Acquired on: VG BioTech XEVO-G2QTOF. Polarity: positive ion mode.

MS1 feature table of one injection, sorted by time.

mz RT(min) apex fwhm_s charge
153.127 6.79 2.3e2 4 -
94.044 6.79 1.3e2 2 -
142.122 6.79 1.7e2 6 -
449.093 6.79 1.2e2 2 -
516.261 6.80 2.6e2 2 -
143.039 6.80 1.7e2 2 -
195.995 6.80 1.6e2 2 -
169.976 6.80 1.5e2 4 -
522.218 6.80 1.4e2 1 -
449.102 6.80 1.2e2 2 -
141.984 6.80 1.1e2 6 -
293.208 6.80 1.5e2 5 -
586.298 6.80 1.7e2 2 -
113.019 6.81 2.2e2 1 -
541.238 6.81 1.9e2 1 -
130.013 6.81 1.7e2 1 -
267.192 6.81 1.5e2 2 -
345.248 6.81 1.1e2 2 -
481.214 6.81 3.1e2 3 -
537.190 6.81 2.4e2 2 -
922.430 6.81 1.7e2 3 1
130.048 6.81 1.6e2 7 -
186.984 6.81 1.3e2 2 -
110.015 6.81 1.3e2 2 -
182.982 6.81 1.1e2 1 -
481.231 6.82 1.9e2 3 -
449.107 6.82 1.7e2 5 -
544.295 6.82 1.5e2 2 -
493.177 6.82 1.2e2 5 -
149.930 6.82 2.3e2 4 -
293.205 6.82 1.4e2 2 -
199.985 6.82 1.4e2 2 -
111.521 6.82 1.9e2 3 -
586.287 6.82 1.8e2 3 -
510.179 6.83 2.8e2 5 -
169.980 6.84 2.0e2 5 -
603.162 6.84 1.7e2 3 -
527.178 6.84 1.6e2 2 -
154.993 6.84 1.5e2 5 -
394.242 6.84 1.3e2 3 -
295.233 6.84 1.2e2 2 -
615.273 6.85 2.0e2 3 -
501.199 6.85 1.6e2 4 -
169.976 6.85 2.4e2 6 -
511.194 6.85 1.3e2 3 -
293.215 6.85 1.1e2 3 -
607.162 6.86 3.3e2 6 -
139.990 6.86 3.0e2 2 -
403.228 6.86 2.0e2 4 -
111.519 6.87 1.6e2 6 -
355.101 6.87 1.9e2 2 -
90.506 6.88 2.5e2 6 -
608.152 6.88 2.2e2 3 1
587.246 6.88 1.9e2 1 -
128.948 6.89 2.5e2 6 -
156.989 6.89 1.5e2 7 -
175.149 6.89 1.2e2 4 -
186.954 6.89 2.5e2 5 -
441.290 6.89 1.8e2 3 -
169.087 6.89 1.5e2 3 -
423.285 6.92 3.4e2 4 -
163.038 6.92 3.3e2 3 -
533.227 6.92 2.4e2 4 -
143.041 6.92 1.7e2 4 -
130.965 6.92 1.6e2 10 -
94.043 6.92 1.4e2 3 -
449.115 6.92 1.3e2 3 -
584.277 6.92 2.9e2 4 -
668.222 6.92 2.0e2 3 -
102.011 6.92 1.4e2 3 -
185.153 6.92 1.3e2 3 -
441.312 6.93 1.6e2 3 -
584.267 6.93 1.4e2 3 -
579.186 6.93 1.2e2 4 -
110.020 6.93 3.4e2 7 -
671.334 6.94 2.8e2 1 1
181.121 6.94 2.4e2 5 -
689.367 6.94 1.4e2 4 -
211.173 6.94 1.4e2 2 -
188.959 6.94 1.4e2 7 -
199.169 6.94 1.8e2 4 -
228.195 6.94 2.6e2 7 -
295.225 6.95 1.9e2 2 -
449.104 6.95 1.9e2 1 -
228.201 6.95 2.6e2 4 -
533.219 6.95 2.3e2 4 -
91.503 6.95 1.7e2 2 -
223.986 6.96 1.8e2 2 -
113.016 6.96 1.5e2 3 -
186.958 6.96 1.4e2 1 -
141.985 6.96 1.4e2 4 -
224.161 6.96 3.0e2 2 -
112.517 6.96 1.6e2 3 -
630.284 6.96 1.5e2 2 -
423.291 6.96 1.4e2 1 -
543.217 6.96 1.1e2 2 -
143.039 6.96 2.8e2 2 -
111.522 6.96 2.4e2 3 -
183.136 6.96 2.2e2 2 -
186.981 6.96 2.0e2 3 -
147.116 6.96 1.4e2 3 -
171.992 6.97 1.7e2 4 -
169.978 6.97 2.2e2 3 -
110.023 6.97 1.5e2 3 -
293.206 6.97 1.4e2 2 -
148.061 6.97 1.2e2 1 -
175.146 6.98 1.5e2 1 -
182.968 6.98 1.2e2 1 -
143.036 6.98 1.6e2 2 -
183.139 6.98 1.5e2 1 -
128.947 6.99 1.2e2 2 -
171.147 6.99 1.2e2 3 -
139.989 6.99 2.5e2 3 -
449.117 6.99 1.8e2 2 -
253.218 6.99 1.4e2 3 -
199.028 6.99 1.2e2 4 -
171.138 6.99 1.2e2 3 -
186.958 7.00 2.0e2 1 -
223.990 7.00 1.2e2 1 -
112.520 7.00 1.2e2 3 -
183.135 7.01 1.6e2 2 -
156.993 7.01 1.3e2 1 -
128.949 7.01 1.7e2 2 -
182.983 7.01 1.3e2 2 -
130.962 7.01 1.1e2 2 -
224.165 7.02 2.0e2 2 -
199.989 7.02 1.5e2 2 -
188.963 7.02 1.2e2 2 -
199.169 7.03 1.9e2 2 -
102.013 7.03 2.1e2 3 -
143.039 7.03 1.8e2 2 -
325.211 7.03 1.2e2 2 -
110.019 7.03 2.9e2 3 -
223.067 7.03 1.3e2 3 -
102.033 7.03 1.3e2 2 -
324.220 7.04 3.3e2 5 -
153.131 7.04 1.6e2 2 -
455.282 7.04 1.2e2 2 -
182.965 7.04 1.1e2 3 -
184.985 7.04 3.7e2 7 -
324.216 7.04 3.2e2 2 -
147.929 7.04 2.0e2 4 -
141.983 7.04 1.6e2 2 -
102.010 7.04 1.2e2 2 -
113.019 7.05 1.8e2 3 -
586.290 7.05 1.4e2 1 -
539.265 7.06 1.8e2 2 -
130.052 7.06 1.2e2 3 -
169.977 7.06 2.2e2 6 -
558.253 7.06 1.9e2 2 -
293.209 7.06 1.4e2 2 -
156.990 7.06 1.3e2 2 -
142.121 7.06 2.1e2 3 -
183.132 7.06 1.4e2 3 -
449.114 7.06 1.1e2 1 -
185.154 7.07 1.7e2 6 -
223.984 7.07 1.2e2 3 -
139.987 7.10 3.2e2 6 -
90.506 7.10 2.6e2 4 -
163.035 7.10 2.6e2 4 -
149.132 7.10 1.2e2 5 -
253.216 7.10 1.2e2 3 -
130.048 7.11 1.4e2 5 -
549.212 7.11 1.1e2 4 -
130.007 7.11 3.8e2 11 -
163.041 7.11 2.4e2 2 -
449.110 7.11 1.4e2 2 -
182.965 7.12 1.3e2 2 -
199.168 7.12 2.1e2 5 -
148.058 7.12 1.7e2 4 -
183.137 7.12 1.6e2 3 -
128.948 7.12 1.4e2 5 -
295.226 7.12 1.6e2 7 -
509.182 7.12 1.2e2 1 -
186.979 7.13 1.9e2 1 -
110.017 7.13 1.7e2 1 -
140.994 7.13 1.6e2 6 -
128.951 7.14 2.0e2 2 -
199.988 7.14 1.2e2 3 -
163.038 7.14 3.5e2 2 -
255.160 7.14 3.0e2 1 -
167.140 7.14 1.3e2 4 -
90.505 7.14 2.7e2 2 -
130.965 7.14 2.4e2 1 -
147.929 7.14 2.1e2 3 -
223.989 7.14 1.6e2 3 -
113.016 7.15 1.9e2 2 -
153.123 7.15 1.6e2 1 -
156.991 7.15 1.7e2 4 -
589.201 7.16 1.5e2 1 -
91.502 7.16 1.2e2 4 -
110.020 7.16 2.4e2 1 -
184.986 7.17 2.9e2 2 -
529.192 7.17 3.5e2 1 -
195.990 7.17 1.7e2 1 -
130.049 7.17 1.5e2 3 -
94.044 7.18 1.5e2 5 -
153.126 7.18 1.2e2 3 -
589.211 7.18 2.5e2 2 -
167.144 7.18 2.2e2 1 -
112.518 7.18 2.0e2 2 -
143.037 7.18 1.7e2 3 -
199.173 7.19 1.3e2 4 -
188.955 7.19 1.4e2 4 -
111.523 7.20 1.8e2 1 -
223.988 7.20 1.6e2 4 -
102.033 7.20 1.2e2 1 -
154.990 7.20 1.4e2 1 -
160.095 7.20 1.2e2 1 -
169.977 7.21 2.1e2 4 -
199.168 7.21 2.0e2 1 -
139.989 7.21 2.0e2 5 -
141.983 7.22 2.2e2 4 -
151.033 7.22 1.6e2 2 -
197.156 7.22 1.2e2 2 -
143.035 7.23 1.4e2 2 -
186.956 7.23 1.4e2 4 -
186.983 7.23 1.3e2 4 -
181.158 7.23 1.3e2 5 -
467.242 7.23 3.3e2 3 -
167.141 7.24 1.5e2 4 -
149.131 7.24 1.4e2 2 -
111.520 7.25 2.4e2 2 -
185.154 7.25 2.0e2 3 -
153.129 7.25 1.2e2 3 -
139.986 7.27 3.4e2 3 -
90.504 7.27 3.3e2 3 -
94.044 7.27 1.6e2 4 -
153.123 7.28 1.7e2 3 -
130.051 7.28 1.7e2 5 -
190.960 7.28 1.4e2 4 -
169.979 7.28 1.4e2 3 -
267.191 7.28 1.4e2 4 -
140.993 7.28 1.3e2 4 -
147.930 7.28 2.0e2 1 -
143.040 7.28 1.7e2 3 -
128.950 7.28 1.6e2 6 -
224.163 7.29 2.1e2 3 -
253.218 7.29 1.4e2 1 -
149.928 7.29 1.3e2 5 -
147.934 7.30 1.3e2 1 -
142.120 7.30 1.7e2 6 -
223.985 7.30 1.2e2 2 -
253.212 7.31 2.3e2 2 -
199.169 7.31 2.0e2 6 -
110.019 7.31 2.6e2 3 -
211.167 7.31 1.2e2 5 -
90.507 7.31 2.3e2 2 -
156.991 7.31 2.1e2 3 -
111.521 7.32 2.6e2 3 -
190.956 7.32 1.7e2 3 -
147.930 7.32 1.6e2 3 -
499.235 7.32 3.2e2 2 -
143.036 7.32 2.0e2 1 -
169.976 7.32 1.7e2 2 -
355.096 7.32 1.3e2 2 -
130.962 7.32 1.2e2 2 -
691.373 7.33 1.4e2 2 -
691.357 7.33 1.2e2 3 -
186.958 7.33 1.7e2 3 -
537.188 7.33 1.7e2 2 -
91.503 7.33 1.6e2 2 -
295.225 7.33 1.6e2 4 -
89.507 7.33 1.2e2 2 -
182.985 7.33 1.2e2 2 -
251.196 7.34 1.5e2 2 -
153.126 7.35 1.7e2 3 -
443.312 7.35 1.3e2 3 -
113.016 7.35 1.7e2 1 -
223.986 7.35 1.7e2 2 -
169.980 7.35 1.2e2 2 -
139.986 7.35 3.0e2 3 -
130.967 7.35 1.3e2 4 -
148.060 7.35 1.3e2 7 -
149.932 7.35 1.2e2 2 -
169.972 7.36 1.8e2 2 -
102.011 7.36 1.4e2 3 -
151.033 7.36 1.2e2 2 -
279.229 7.37 1.3e2 2 -
130.045 7.37 1.3e2 2 -
230.251 7.37 1.2e2 1 -
142.120 7.37 2.9e2 2 -
112.518 7.37 1.7e2 2 -
141.983 7.37 1.4e2 1 -
449.097 7.37 2.2e2 1 -
169.979 7.39 2.0e2 1 -
171.146 7.39 1.4e2 2 -
139.990 7.39 2.1e2 4 -
154.991 7.39 1.3e2 3 -
223.985 7.39 1.3e2 1 -
131.532 7.40 1.3e2 3 -
184.986 7.40 4.3e2 8 -
128.951 7.40 1.8e2 1 -
213.184 7.40 1.5e2 4 -
190.952 7.41 1.7e2 2 -
102.011 7.41 1.4e2 4 -
169.975 7.41 2.3e2 7 -
195.993 7.41 1.5e2 6 -
253.215 7.41 1.2e2 5 -
223.988 7.42 1.3e2 5 -
281.246 7.42 1.3e2 6 -
111.521 7.42 2.8e2 4 -
143.039 7.42 2.0e2 5 -
199.170 7.42 1.6e2 8 -
223.096 7.45 1.9e2 5 -
130.964 7.45 1.4e2 5 -
245.080 7.45 1.2e2 4 -
188.956 7.46 1.9e2 4 -
154.988 7.46 1.5e2 4 -
181.157 7.46 1.4e2 3 -
186.981 7.47 1.6e2 5 -
91.502 7.47 1.5e2 7 -
295.229 7.47 1.5e2 5 -
171.993 7.47 1.2e2 2 -
224.165 7.48 3.0e2 1 -
130.968 7.48 2.0e2 3 -
190.957 7.48 1.5e2 4 -
484.269 7.48 2.7e2 4 -
184.984 7.49 3.5e2 3 -
512.307 7.50 3.8e2 3 -
251.199 7.50 1.9e2 4 -
425.139 7.50 1.4e2 4 -
537.250 7.50 1.3e2 4 -
147.929 7.50 1.2e2 4 -
110.019 7.50 3.0e2 4 -
388.187 7.50 1.4e2 1 -
506.198 7.51 1.5e2 4 -
186.954 7.51 1.5e2 6 -
149.930 7.51 1.3e2 3 -
512.298 7.51 3.7e2 4 -
171.149 7.51 1.7e2 5 -
293.212 7.51 1.2e2 1 -
387.176 7.52 2.4e2 2 -
94.044 7.52 1.2e2 5 -
131.533 7.52 1.3e2 2 -
167.141 7.52 1.2e2 4 -
130.050 7.52 1.5e2 1 -
153.125 7.52 1.5e2 4 -
186.982 7.52 1.3e2 2 -
163.039 7.53 4.3e2 2 -
182.983 7.53 1.1e2 2 -
90.506 7.54 2.9e2 2 -
113.017 7.54 2.3e2 2 -
130.008 7.54 3.1e2 7 -
130.968 7.55 1.8e2 2 -
147.933 7.55 2.2e2 1 -
153.128 7.56 3.0e2 2 -
139.987 7.56 2.5e2 12 -
355.099 7.56 1.7e2 3 -
147.929 7.56 1.7e2 2 -
102.125 7.56 1.2e2 2 -
143.037 7.57 1.2e2 4 -
112.518 7.57 1.7e2 4 -
169.976 7.58 2.3e2 4 -
94.046 7.60 1.6e2 2 -
90.505 7.61 2.8e2 5 -
156.988 7.61 2.0e2 2 -
153.127 7.61 1.9e2 3 -
131.532 7.62 1.3e2 4 -
111.521 7.62 3.3e2 8 -
110.021 7.62 2.2e2 1 -
182.961 7.62 1.6e2 1 -
186.979 7.63 1.4e2 6 -
130.005 7.63 2.8e2 2 -
91.501 7.63 1.2e2 1 -
141.983 7.64 2.2e2 5 -
449.108 7.64 2.2e2 4 -
163.041 7.64 1.8e2 2 -
143.040 7.64 1.9e2 7 -
355.095 7.64 1.4e2 2 -
186.955 7.64 1.3e2 3 -
242.282 7.65 1.3e2 2 -
102.013 7.65 1.7e2 1 -
197.157 7.65 1.1e2 2 -
190.957 7.66 1.3e2 7 -
171.147 7.66 1.2e2 3 -
195.994 7.66 1.2e2 4 -
156.988 7.66 1.4e2 10 -
169.975 7.67 1.5e2 3 -
130.049 7.67 1.3e2 9 -
269.210 7.67 1.3e2 2 -
128.955 7.67 1.2e2 1 -
163.038 7.68 2.7e2 8 -
186.981 7.68 2.1e2 2 -
147.930 7.68 1.8e2 3 -
281.246 7.68 1.3e2 2 -
223.987 7.68 1.8e2 3 -
188.958 7.68 1.7e2 4 -
149.929 7.68 1.2e2 10 -
94.045 7.68 1.2e2 8 -
90.503 7.69 2.4e2 3 -
172.167 7.70 3.9e2 5 -
326.586 7.70 2.4e2 6 -
1061.367 7.70 1.3e2 6 -
303.576 7.70 1.2e2 3 -
1059.328 7.71 3.7e2 5 -
316.101 7.71 2.8e2 7 -
608.134 7.71 1.6e2 4 -
593.113 7.71 1.5e2 5 -
306.572 7.71 1.1e2 5 -
